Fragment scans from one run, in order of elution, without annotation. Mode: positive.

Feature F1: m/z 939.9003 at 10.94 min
mz:88.113 ab:136
mz:89.116 ab:30
mz:579.523 ab:20
mz:580.529 ab:32
mz:581.548 ab:39
mz:619.503 ab:11
mz:619.538 ab:9
mz:868.828 ab:8
mz:871.720 ab:11
mz:871.774 ab:110
mz:873.741 ab:17
mz:873.773 ab:50
mz:880.792 ab:17
mz:880.857 ab:11
mz:895.785 ab:24
mz:895.811 ab:10
mz:936.896 ab:14
mz:939.895 ab:999

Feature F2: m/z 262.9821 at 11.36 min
mz:82.996 ab:59
mz:101.010 ab:98
mz:101.950 ab:49
mz:102.963 ab:38
mz:104.993 ab:389
mz:119.018 ab:53
mz:142.984 ab:33
mz:143.020 ab:188
mz:143.040 ab:30
mz:143.054 ab:166
mz:161.061 ab:47
mz:162.006 ab:35
mz:180.976 ab:72
mz:203.030 ab:40
mz:203.072 ab:40
mz:203.111 ab:198
mz:220.974 ab:41
mz:262.980 ab:999

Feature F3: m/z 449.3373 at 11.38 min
mz:59.062 ab:999
mz:102.126 ab:28
mz:284.914 ab:24
mz:300.977 ab:25
mz:306.928 ab:34
mz:367.147 ab:28
mz:393.089 ab:29

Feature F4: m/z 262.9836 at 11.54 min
mz:82.998 ab:138
mz:88.111 ab:68
mz:98.975 ab:45
mz:101.007 ab:152
mz:104.992 ab:640
mz:142.033 ab:43
mz:142.973 ab:175
mz:143.018 ab:148
mz:143.034 ab:232
mz:143.054 ab:262
mz:162.006 ab:356
mz:180.972 ab:109
mz:184.981 ab:49
mz:203.073 ab:244
mz:203.100 ab:39
mz:203.112 ab:125
mz:220.969 ab:54
mz:262.981 ab:999

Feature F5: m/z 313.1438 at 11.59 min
mz:65.038 ab:31
mz:91.053 ab:554
mz:105.031 ab:102
mz:149.022 ab:999
mz:175.039 ab:51
mz:187.034 ab:42
mz:205.088 ab:160
mz:216.888 ab:45
mz:221.171 ab:34
mz:226.986 ab:119
mz:234.900 ab:47
mz:269.035 ab:85
mz:271.940 ab:212
mz:278.222 ab:38
mz:289.946 ab:52
mz:294.923 ab:40
mz:296.187 ab:83
mz:313.142 ab:201

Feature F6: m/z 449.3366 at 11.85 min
mz:59.062 ab:904
mz:102.129 ab:21
mz:449.339 ab:999

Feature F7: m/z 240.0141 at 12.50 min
mz:98.979 ab:38
mz:102.968 ab:23
mz:149.024 ab:264
mz:157.977 ab:29
mz:158.014 ab:67
mz:162.007 ab:29
mz:164.078 ab:29
mz:177.053 ab:101
mz:180.978 ab:999
mz:198.985 ab:48
mz:198.995 ab:21
mz:205.118 ab:22
mz:223.158 ab:23
mz:240.013 ab:82

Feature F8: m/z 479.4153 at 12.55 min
mz:88.113 ab:999
mz:89.116 ab:226

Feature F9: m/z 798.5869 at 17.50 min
mz:113.132 ab:25
mz:149.023 ab:255
mz:167.033 ab:78
mz:261.149 ab:41
mz:279.159 ab:80
mz:391.283 ab:999
mz:408.310 ab:38
mz:798.580 ab:117

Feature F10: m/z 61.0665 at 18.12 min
mz:53.003 ab:103
mz:61.066 ab:999

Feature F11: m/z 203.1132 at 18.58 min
mz:82.999 ab:773
mz:84.000 ab:86
mz:96.068 ab:110
mz:101.009 ab:999
mz:102.970 ab:90
mz:111.002 ab:120
mz:119.018 ab:122
mz:125.026 ab:105
mz:125.071 ab:206
mz:143.019 ab:296
mz:143.033 ab:143
mz:143.055 ab:691
mz:144.056 ab:123
mz:155.081 ab:161
mz:161.030 ab:120
mz:161.063 ab:175
mz:167.082 ab:257
mz:185.092 ab:206

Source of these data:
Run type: standard
Method: positive mode
Material: lipid standards
Data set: Metabolomics Workbench ST000669 - GNPS - Characterization of Retinal Exudates in Coats Disease - lipid profile
Accession: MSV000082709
